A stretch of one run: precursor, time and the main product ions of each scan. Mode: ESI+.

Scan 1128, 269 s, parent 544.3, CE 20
86.1 3
104.1 60
105.1 3
184.1 65
185.1 3
258.1 2
526.3 4
527.3 2
528.4 1
542.3 3
544.3 100

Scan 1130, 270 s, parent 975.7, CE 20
480.4 6
481.4 3
482.4 3
496.3 21
497.3 6
520.4 3
975.7 100

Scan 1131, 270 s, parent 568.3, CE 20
86.1 2
104.1 55
105.1 2
184.1 56
185.1 4
550.3 5
568.3 100

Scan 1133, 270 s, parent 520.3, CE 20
86.1 2
104.1 60
105.1 2
184.1 100
185.1 4
506.4 2
520.3 32

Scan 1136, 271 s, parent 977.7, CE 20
480.4 8
482.4 7
496.3 25
497.4 9
520.3 4
524.4 5
975.7 100
977.7 84

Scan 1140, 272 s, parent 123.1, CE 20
80.1 88
123.1 100

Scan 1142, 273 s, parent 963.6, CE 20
496.3 20
524.4 29
525.4 15
963.6 100

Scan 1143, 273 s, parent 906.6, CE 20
89.1 5
496.3 100
497.4 26
498.4 5

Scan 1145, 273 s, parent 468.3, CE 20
104.1 40
184.1 76
185.1 6
450.3 6
468.3 100

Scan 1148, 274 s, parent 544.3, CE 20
86.1 2
104.1 51
105.1 3
184.1 52
185.1 3
258.1 2
526.3 4
527.3 2
528.4 1
542.3 3
544.3 100

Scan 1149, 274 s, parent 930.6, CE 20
89.1 2
496.3 100
497.4 24
498.4 5
520.3 4
522.4 5
524.4 7

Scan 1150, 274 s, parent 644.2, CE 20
89.1 8
133.1 9
642.2 100
644.2 61

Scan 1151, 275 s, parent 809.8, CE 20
89.1 100
101.1 17
103.1 34
133.1 54
147.1 20
184.1 23
191.1 28
496.3 46

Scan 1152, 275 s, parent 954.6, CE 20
496.3 100
497.4 23
520.3 23
521.4 7
522.4 25
524.4 30

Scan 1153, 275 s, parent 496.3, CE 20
86.1 3
104.1 55
105.1 3
184.1 100
185.1 5
478.3 5
496.3 72

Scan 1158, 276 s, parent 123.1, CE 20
80.1 49
123.1 100

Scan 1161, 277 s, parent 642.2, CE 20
89.1 9
642.2 100

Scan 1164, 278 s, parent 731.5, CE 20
87.0 21
89.1 100
103.1 57
133.1 91
147.1 36
177.1 25
184.1 29
191.1 26

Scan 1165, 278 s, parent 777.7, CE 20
89.1 100
101.1 24
103.1 52
133.1 71
147.1 44
177.1 39
191.1 43

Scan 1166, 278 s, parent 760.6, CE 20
89.1 86
101.1 19
103.1 44
133.1 62
147.1 35
177.1 22
184.1 71
758.6 100
760.6 42

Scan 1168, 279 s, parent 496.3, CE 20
86.1 3
104.1 54
105.1 3
184.1 100
185.1 5
478.3 5
496.3 70

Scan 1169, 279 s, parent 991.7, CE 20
104.1 1
184.1 1
496.3 11
497.4 3
599.4 1
989.7 3
991.7 100

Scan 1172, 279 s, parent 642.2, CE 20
89.1 8
642.2 100

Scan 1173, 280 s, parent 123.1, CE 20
80.1 76
123.1 100

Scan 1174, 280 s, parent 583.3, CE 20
104.1 5
184.1 11
295.1 4
297.1 11
524.4 14
566.3 10
567.3 4
568.3 5
581.3 7
583.3 100

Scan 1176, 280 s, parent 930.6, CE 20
496.3 100
497.4 21
498.4 4
520.3 4
522.4 4
524.4 6

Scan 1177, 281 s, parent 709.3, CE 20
89.1 100
103.1 70
133.1 66
147.1 36
177.1 33
235.2 31
518.3 55
519.3 45

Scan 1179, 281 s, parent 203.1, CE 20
171.1 100

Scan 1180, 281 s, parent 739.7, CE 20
85.1 20
89.1 100
103.1 37
133.1 69
147.1 35
159.1 21
177.1 18
191.1 26
205.1 27
496.3 19

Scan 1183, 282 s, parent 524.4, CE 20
86.1 3
104.1 66
105.1 4
184.1 100
185.1 6
506.4 4
522.4 29
524.4 86

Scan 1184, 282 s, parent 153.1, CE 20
82.1 33
100.1 45
108.0 28
109.1 100
128.1 40
136.0 45
153.1 44

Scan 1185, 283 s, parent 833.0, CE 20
89.1 100
103.1 48
133.1 100
177.1 41
496.3 47

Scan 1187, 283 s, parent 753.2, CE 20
87.1 32
89.1 100
101.1 24
101.1 26
103.1 47
115.1 27
133.1 91
147.1 47
177.1 39
191.1 32

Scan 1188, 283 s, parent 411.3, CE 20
313.3 100

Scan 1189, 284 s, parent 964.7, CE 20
496.3 53
524.4 35
525.4 27
964.7 100

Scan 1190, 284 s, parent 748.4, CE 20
87.1 24
89.1 100
103.1 53
133.1 82
147.1 40
177.1 23
191.1 21

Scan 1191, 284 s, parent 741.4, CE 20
87.1 27
89.1 100
101.1 20
103.1 60
117.1 18
133.1 55
147.1 37
161.1 19
177.1 26
191.1 23

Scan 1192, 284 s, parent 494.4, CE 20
86.1 3
104.1 55
105.1 2
184.1 100
185.1 4
478.3 5

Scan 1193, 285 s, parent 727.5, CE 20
89.1 100
101.1 19
103.1 48
133.1 53
147.1 33
177.1 26
184.1 18
191.1 29
205.1 23

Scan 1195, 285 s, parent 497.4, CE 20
86.1 3
104.1 56
105.1 3
184.1 100
185.1 5
478.3 4
497.4 22

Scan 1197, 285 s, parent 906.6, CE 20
89.1 4
496.3 100
497.4 28
498.4 4

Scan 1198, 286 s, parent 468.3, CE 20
86.1 5
104.1 46
184.1 68
450.3 6
468.3 100

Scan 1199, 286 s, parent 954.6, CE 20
496.3 100
497.4 25
498.4 5
520.3 21
521.4 6
522.4 15
523.4 5
524.4 22
525.4 7

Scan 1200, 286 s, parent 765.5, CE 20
87.1 22
89.1 100
103.1 51
115.1 20
133.1 71
145.1 21
147.1 43
177.1 49
191.1 27
205.2 21

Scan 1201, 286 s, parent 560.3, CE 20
104.1 69
184.1 95
542.3 100
544.3 63
560.3 69

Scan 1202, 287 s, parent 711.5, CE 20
89.1 100
103.1 63
129.1 22
133.1 57
147.1 46
177.1 26

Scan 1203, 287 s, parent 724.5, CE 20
89.1 100
103.1 61
133.1 76
147.1 23
177.1 22

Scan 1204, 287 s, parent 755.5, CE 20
87.1 23
89.1 100
101.1 22
103.1 69
133.1 81
145.1 20
147.1 38
177.1 31
184.1 48
191.1 23

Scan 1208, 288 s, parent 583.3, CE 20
104.1 3
155.0 3
184.1 4
297.1 9
341.3 2
524.4 5
525.4 3
566.3 5
581.2 7
583.3 100

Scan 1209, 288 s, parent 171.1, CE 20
97.1 100

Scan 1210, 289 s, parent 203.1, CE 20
97.1 91
125.1 81
171.1 100

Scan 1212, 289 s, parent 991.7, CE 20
104.1 1
184.1 1
496.3 12
497.4 3
599.4 1
989.7 4
991.6 1
991.7 100

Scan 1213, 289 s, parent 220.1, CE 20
85.0 77
93.1 35
103.0 18
107.1 67
121.1 100
139.1 29
149.1 75
167.1 36
185.1 86
203.1 31

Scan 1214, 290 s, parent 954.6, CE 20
496.3 100
497.4 26
498.4 6
520.3 21
521.4 6
522.4 17
523.4 5
524.4 30
525.4 5

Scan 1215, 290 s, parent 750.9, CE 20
89.1 100
101.1 22
103.1 48
129.1 19
133.1 50
147.1 33
177.1 20
191.1 20

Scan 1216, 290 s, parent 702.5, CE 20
87.0 8
89.1 33
103.1 19
133.1 28
147.1 15
177.1 9
184.1 100
191.1 10
518.3 13
702.6 7

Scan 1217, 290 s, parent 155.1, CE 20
109.1 100
128.1 62
136.0 63
153.1 87

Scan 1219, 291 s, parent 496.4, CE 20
86.1 3
104.1 59
105.1 3
184.1 100
185.1 5
478.3 5
496.3 86

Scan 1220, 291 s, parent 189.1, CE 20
95.1 100

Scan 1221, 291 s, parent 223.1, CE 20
103.0 100

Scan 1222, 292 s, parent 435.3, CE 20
155.0 64
337.3 100

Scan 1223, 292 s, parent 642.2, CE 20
89.1 6
133.1 6
642.2 100

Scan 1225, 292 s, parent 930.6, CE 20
496.3 100
497.4 25
498.4 4
520.4 4
522.4 4
524.4 8

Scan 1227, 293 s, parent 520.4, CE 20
86.1 5
104.1 79
105.1 3
184.1 100
185.1 3
258.1 3
502.3 3
504.4 2
506.4 3
520.3 53

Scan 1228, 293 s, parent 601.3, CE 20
339.3 10
341.3 100
342.3 28
583.3 31

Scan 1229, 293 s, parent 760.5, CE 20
73.1 15
89.1 100
101.1 15
103.1 40
117.1 15
129.1 13
133.1 52
147.1 33
159.1 15
177.1 23
184.1 65
191.1 25
758.6 78
760.6 41

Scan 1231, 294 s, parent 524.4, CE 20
86.1 3
104.1 69
105.1 4
184.1 100
185.1 7
506.4 5
522.4 36
524.4 91

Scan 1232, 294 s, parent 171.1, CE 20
83.1 100

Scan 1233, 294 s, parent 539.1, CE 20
104.1 17
184.1 10
539.1 100

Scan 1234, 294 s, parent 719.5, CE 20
87.0 26
87.1 15
89.1 100
101.1 18
103.1 41
131.1 15
133.1 50
147.1 27
177.1 26
191.1 22

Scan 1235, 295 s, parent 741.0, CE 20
87.0 20
87.1 21
89.1 100
101.1 25
103.1 57
115.1 22
117.1 28
133.1 86
147.1 36
177.1 39
191.1 31

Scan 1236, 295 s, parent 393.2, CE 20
155.0 100

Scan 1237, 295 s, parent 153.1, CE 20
136.0 100
153.1 71

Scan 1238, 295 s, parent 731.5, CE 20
87.0 17
87.1 18
89.1 100
101.1 23
103.1 51
131.1 19
133.1 53
147.1 40
177.1 32
191.1 31

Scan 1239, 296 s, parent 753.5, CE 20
87.0 23
87.1 14
89.1 100
101.1 14
101.1 23
103.1 43
117.1 15
129.1 17
133.1 68
147.1 36
161.1 23
177.1 20
191.1 27

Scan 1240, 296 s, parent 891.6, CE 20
89.1 67
103.1 54
496.3 100

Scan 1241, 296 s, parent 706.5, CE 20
87.0 19
89.1 100
103.1 50
133.1 65
147.1 31
177.1 20
184.1 90
191.1 22
518.3 62
519.3 23
703.6 31
704.6 37

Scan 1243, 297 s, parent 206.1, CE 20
83.1 64
97.1 100
125.1 97
171.1 98
189.1 97

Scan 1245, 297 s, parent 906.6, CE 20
89.1 2
496.3 100
497.4 26
498.4 4
627.5 3

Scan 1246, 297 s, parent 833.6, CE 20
73.1 27
89.1 100
103.1 37
133.1 59
147.1 28
159.1 27
177.1 52
524.4 30

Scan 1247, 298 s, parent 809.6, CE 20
87.0 26
87.1 21
89.1 93
101.1 21
103.1 40
133.1 64
147.1 34
177.1 25
184.1 27
191.1 25
235.2 18
496.3 100

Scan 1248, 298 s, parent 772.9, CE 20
87.0 20
87.1 24
89.1 100
101.1 28
103.1 28
117.1 24
131.1 21
133.1 72
147.1 32
159.1 19
177.1 34
191.1 30
205.1 25
583.3 68

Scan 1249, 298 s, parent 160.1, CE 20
100.1 100

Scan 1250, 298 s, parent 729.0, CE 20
87.1 25
89.1 100
103.1 55
133.1 70
145.1 19
147.1 36
177.1 38
191.1 31
235.2 19

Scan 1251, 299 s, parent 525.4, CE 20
86.1 3
104.1 78
105.1 5
184.1 100
185.1 8
506.4 7
507.4 2
522.4 6
523.4 15
525.4 47

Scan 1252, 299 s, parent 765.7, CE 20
85.1 20
87.0 15
89.1 100
101.1 18
101.1 17
103.1 55
133.1 61
147.1 36
161.1 17
177.1 20
191.1 20
205.1 15
235.2 15

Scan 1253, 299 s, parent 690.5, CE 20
89.1 100
103.1 44
129.1 21
133.1 60
147.1 45
177.1 25
184.1 25

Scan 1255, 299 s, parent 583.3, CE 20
104.1 2
155.0 2
184.1 3
295.1 4
297.1 8
298.1 2
341.3 3
524.4 3
566.3 3
581.3 7
583.3 100

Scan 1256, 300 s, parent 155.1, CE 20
136.0 90
153.1 100

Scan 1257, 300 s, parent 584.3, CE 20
104.1 7
155.0 8
184.1 5
297.1 25
298.1 4
341.3 6
524.4 8
525.4 4
566.3 8
568.3 4
581.2 5
582.3 20
584.3 100

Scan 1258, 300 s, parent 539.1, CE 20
104.1 11
184.1 10
539.1 100

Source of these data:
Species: Homo sapiens
Instrument: Bruker Impact II QqTOF
Study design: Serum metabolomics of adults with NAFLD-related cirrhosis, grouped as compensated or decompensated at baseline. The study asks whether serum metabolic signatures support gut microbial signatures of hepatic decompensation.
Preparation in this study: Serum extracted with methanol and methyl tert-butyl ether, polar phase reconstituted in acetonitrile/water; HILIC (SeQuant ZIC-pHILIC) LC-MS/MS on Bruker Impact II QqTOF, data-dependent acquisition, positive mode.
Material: serum
Clinical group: compensated NAFLD-related cirrhosis
Method: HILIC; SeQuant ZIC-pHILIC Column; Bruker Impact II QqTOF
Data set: Cirrhosis-related metabolomics study
Repository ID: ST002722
